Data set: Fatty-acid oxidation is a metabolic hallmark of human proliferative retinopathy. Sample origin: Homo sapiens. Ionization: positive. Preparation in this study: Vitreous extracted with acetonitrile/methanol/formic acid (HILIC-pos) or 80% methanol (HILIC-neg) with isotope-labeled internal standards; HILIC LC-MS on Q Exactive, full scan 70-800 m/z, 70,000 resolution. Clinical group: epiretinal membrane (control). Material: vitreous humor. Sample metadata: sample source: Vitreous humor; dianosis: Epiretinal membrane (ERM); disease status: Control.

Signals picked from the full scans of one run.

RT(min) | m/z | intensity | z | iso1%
2.01 | 100.076 | 2.6e6 | - | -
2.02 | 117.091 | 4.9e6 | 1 | 6
2.03 | 225.196 | 2.0e7 | 1 | 13
2.03 | 158.154 | 7.4e6 | 1 | 9
2.03 | 170.117 | 5.9e6 | 1 | 10
2.03 | 249.206 | 2.4e6 | 1 | 14
2.04 | 172.133 | 5.2e6 | 1 | 8
2.04 | 153.091 | 3.9e6 | 1 | 8
2.05 | 123.080 | 8.2e6 | 1 | 9
2.05 | 169.086 | 5.3e6 | 1 | 7
2.05 | 155.107 | 3.9e6 | 1 | 9
2.05 | 336.326 | 3.6e6 | 1 | 22
2.05 | 137.096 | 2.3e6 | 1 | 9
2.06 | 228.196 | 5.9e7 | 1 | 15
2.06 | 199.180 | 2.2e7 | 1 | 11
2.06 | 226.180 | 1.8e7 | 1 | 14
2.06 | 244.191 | 7.1e6 | 1 | 13
2.06 | 193.159 | 6.8e6 | 1 | 12
2.06 | 211.169 | 6.8e6 | 1 | 12
2.06 | 175.148 | 4.3e6 | 1 | 11
2.06 | 256.227 | 4.3e6 | 1 | 12
2.06 | 298.274 | 4.1e6 | 1 | 20
2.06 | 280.263 | 3.5e6 | 1 | 18
2.06 | 109.101 | 2.9e6 | 1 | 9
2.06 | 183.102 | 2.4e6 | 1 | 11
2.06 | 97.065 | 2.4e6 | 1 | 6
2.06 | 200.201 | 2.3e6 | 1 | 11
2.06 | 121.101 | 2.3e6 | 1 | 8
2.06 | 181.026 | 2.3e6 | - | -
2.06 | 366.067 | 1.5e7 | 1 | 12
2.06 | 384.077 | 8.5e6 | - | -
2.07 | 158.027 | 5.0e6 | - | -
2.07 | 192.050 | 3.8e6 | - | -
2.07 | 348.056 | 3.6e6 | 1 | 13
2.07 | 174.040 | 3.2e6 | - | -
2.08 | 171.149 | 7.5e6 | - | -
2.10 | 140.107 | 3.5e6 | 1 | 6
2.11 | 214.090 | 2.4e7 | - | -
2.21 | 135.101 | 4.4e6 | - | -
2.27 | 369.351 | 3.0e6 | 1 | 28
2.31 | 158.027 | 2.2e6 | - | -
2.33 | 124.087 | 8.8e6 | - | -
2.35 | 214.089 | 1.2e7 | - | -
2.35 | 158.027 | 2.4e6 | - | -
2.38 | 124.087 | 9.0e6 | 1 | 7
2.42 | 135.101 | 4.3e6 | - | -
2.44 | 228.196 | 7.1e7 | 1 | 14
2.44 | 199.180 | 9.4e6 | 1 | 12
2.44 | 193.159 | 7.7e6 | 1 | 13
2.44 | 211.169 | 7.1e6 | 1 | 12
2.44 | 175.148 | 4.7e6 | 1 | 12
2.44 | 256.227 | 3.2e6 | 1 | 14
2.45 | 226.180 | 1.8e7 | 1 | 14
2.45 | 244.191 | 6.8e6 | 1 | 12
2.57 | 155.107 | 3.9e6 | 1 | 10
2.57 | 109.101 | 2.2e6 | 1 | 8
2.59 | 171.149 | 1.7e7 | - | -
2.59 | 172.133 | 6.8e6 | 1 | 11
2.62 | 177.039 | 3.2e6 | - | -
2.65 | 171.149 | 3.1e7 | 1 | 0
2.65 | 172.152 | 3.1e6 | 1 | 4
2.65 | 192.050 | 2.4e6 | 1 | 6
2.67 | 177.039 | 3.9e6 | - | -
2.68 | 141.018 | 2.6e6 | - | -
2.73 | 135.101 | 5.0e6 | - | -
2.74 | 373.038 | 9.1e6 | 1 | 12
2.76 | 135.101 | 4.4e6 | - | -
2.80 | 368.082 | 8.0e6 | 1 | 12
2.81 | 177.039 | 5.0e6 | 1 | 6
2.81 | 158.027 | 2.2e6 | - | -
2.85 | 141.018 | 2.7e6 | - | -
2.86 | 135.101 | 4.4e6 | - | -
2.92 | 282.082 | 3.8e6 | 1 | 9
2.92 | 113.034 | 3.3e6 | - | -
2.92 | 158.027 | 2.3e6 | - | -
2.99 | 366.067 | 3.2e6 | 1 | 12
3.00 | 113.034 | 1.8e7 | - | -
3.01 | 135.101 | 5.1e6 | - | -
3.01 | 195.088 | 3.1e6 | - | -
3.04 | 198.185 | 2.5e6 | - | -
3.06 | 113.034 | 2.2e7 | - | -
3.06 | 151.006 | 5.4e6 | - | -
3.14 | 368.082 | 5.0e6 | 1 | 13
3.15 | 135.101 | 3.9e6 | - | -
3.18 | 220.118 | 1.1e7 | 1 | 10
3.22 | 368.082 | 2.3e6 | - | -
3.22 | 113.034 | 2.7e7 | 1 | 5
3.27 | 135.101 | 4.8e6 | - | -
3.28 | 158.027 | 2.6e6 | - | -
3.29 | 113.034 | 2.6e7 | - | -
3.30 | 368.082 | 4.7e6 | 1 | 12
3.30 | 366.067 | 2.3e6 | - | -
3.36 | 181.072 | 1.3e7 | 1 | 8
3.36 | 135.101 | 4.5e6 | - | -
3.39 | 135.101 | 5.2e6 | - | -
3.41 | 368.082 | 4.2e6 | 1 | 11
3.46 | 115.050 | 2.3e6 | - | -
3.49 | 368.082 | 2.5e6 | 1 | 11
3.53 | 115.050 | 4.1e6 | - | -
3.56 | 135.102 | 4.8e6 | - | -
3.63 | 115.050 | 5.4e6 | - | -
3.63 | 247.092 | 2.6e6 | - | -
3.65 | 115.050 | 5.1e6 | - | -
3.86 | 135.102 | 4.3e6 | - | -
4.03 | 211.189 | 2.6e6 | 1 | 8
4.06 | 146.063 | 2.4e6 | 1 | 7
4.07 | 155.045 | 4.3e6 | - | -
4.14 | 155.045 | 5.3e6 | - | -
4.14 | 135.101 | 4.8e6 | - | -
4.17 | 158.027 | 3.5e6 | - | -
4.18 | 140.107 | 2.6e6 | - | -
4.19 | 209.056 | 1.7e7 | 1 | 11
4.19 | 155.045 | 5.7e6 | 1 | 7
4.19 | 179.045 | 4.4e6 | 1 | 8
4.20 | 245.077 | 2.3e7 | 1 | 10
4.24 | 144.065 | 2.5e6 | 1 | 6
4.25 | 135.101 | 4.8e6 | - | -
4.31 | 140.107 | 3.1e6 | - | -
4.31 | 169.036 | 7.6e7 | 1 | 6
4.32 | 158.027 | 5.5e6 | - | -
4.33 | 153.066 | 7.1e6 | 1 | 17
4.35 | 153.066 | 1.7e7 | 1 | 7
4.37 | 366.067 | 9.8e6 | 1 | 12
4.37 | 368.082 | 5.2e6 | 1 | 11
4.38 | 153.066 | 2.2e7 | 1 | 7
4.38 | 140.107 | 3.3e6 | - | -
4.38 | 130.159 | 3.0e6 | - | -
4.38 | 85.028 | 2.9e6 | - | -
4.38 | 158.027 | 5.6e6 | - | -
4.39 | 214.089 | 2.6e7 | - | -
4.42 | 135.101 | 4.0e6 | - | -
4.45 | 134.045 | 3.3e6 | - | -
4.48 | 176.055 | 3.2e6 | 1 | 5
4.48 | 102.066 | 2.3e6 | 1 | 3
4.49 | 134.045 | 4.3e6 | 1 | 4
4.49 | 158.045 | 2.7e6 | 1 | 6
4.50 | 130.159 | 1.0e7 | - | -
4.51 | 366.067 | 2.6e6 | - | -
4.52 | 140.107 | 3.1e6 | - | -
4.55 | 214.090 | 2.3e7 | - | -
4.58 | 135.101 | 4.5e6 | - | -
4.59 | 130.159 | 1.4e7 | - | -
4.59 | 85.028 | 4.0e6 | 1 | 4
4.60 | 140.107 | 4.2e6 | 1 | 9
4.62 | 130.159 | 1.9e7 | 1 | 0
4.62 | 127.039 | 2.2e6 | - | -
4.63 | 85.028 | 3.7e6 | - | -
4.63 | 74.096 | 2.4e6 | 1 | 5
4.64 | 130.050 | 4.9e6 | 1 | 5
4.65 | 158.027 | 7.5e6 | - | -
4.65 | 168.032 | 5.1e6 | - | -
4.65 | 198.043 | 3.8e6 | 1 | 5
4.66 | 130.050 | 5.1e6 | - | -
4.67 | 265.118 | 2.7e7 | 1 | 14
4.67 | 215.093 | 3.8e6 | - | -
4.67 | 141.000 | 2.2e6 | - | -
4.68 | 198.185 | 2.3e6 | - | -
4.69 | 130.159 | 3.2e6 | - | -
4.71 | 214.089 | 3.7e7 | 1 | 11
4.71 | 158.027 | 7.7e6 | 1 | 7
4.71 | 144.982 | 2.4e6 | - | -
4.73 | 144.065 | 3.4e6 | - | -
4.77 | 144.065 | 4.3e6 | - | -
4.79 | 171.149 | 2.7e6 | - | -
4.81 | 158.027 | 7.7e6 | - | -
4.81 | 198.097 | 5.3e6 | 1 | 6
4.81 | 180.087 | 3.7e6 | 1 | 6
4.81 | 85.028 | 2.8e6 | 1 | 4
4.81 | 145.049 | 2.3e6 | 1 | 6
4.82 | 135.101 | 4.8e6 | - | -
4.84 | 137.046 | 2.7e7 | - | -
4.85 | 144.065 | 5.2e6 | 1 | 6
4.86 | 203.052 | 2.4e7 | 1 | 7
4.88 | 171.149 | 2.7e6 | - | -
4.89 | 137.046 | 5.3e7 | 1 | 5
4.90 | 79.021 | 2.4e6 | 1 | 2
4.90 | 198.185 | 2.4e6 | - | -
4.90 | 141.000 | 2.3e6 | - | -
4.91 | 271.092 | 1.0e7 | 1 | 12
4.91 | 159.028 | 5.7e6 | 1 | 6
4.92 | 135.102 | 5.5e6 | - | -
4.92 | 171.149 | 2.9e6 | - | -
4.93 | 137.046 | 1.9e7 | - | -
4.93 | 263.074 | 9.6e6 | 1 | 8
4.94 | 203.052 | 6.9e6 | - | -
4.98 | 144.982 | 2.3e6 | - | -
5.01 | 198.185 | 2.6e6 | - | -
5.02 | 158.027 | 7.1e6 | - | -
5.05 | 158.027 | 7.0e6 | 1 | 7
5.05 | 130.159 | 3.7e6 | - | -
5.06 | 153.066 | 1.4e7 | - | -
5.07 | 136.039 | 2.6e6 | - | -
5.08 | 153.066 | 1.8e7 | 1 | 8
5.08 | 154.050 | 2.3e6 | 1 | 7
5.09 | 182.985 | 2.3e6 | - | -
5.10 | 153.066 | 1.6e7 | 1 | 8
5.10 | 175.048 | 2.6e6 | 1 | 7
5.11 | 136.039 | 2.7e6 | - | -
5.13 | 130.159 | 3.7e6 | - | -
5.18 | 130.159 | 4.0e6 | - | -
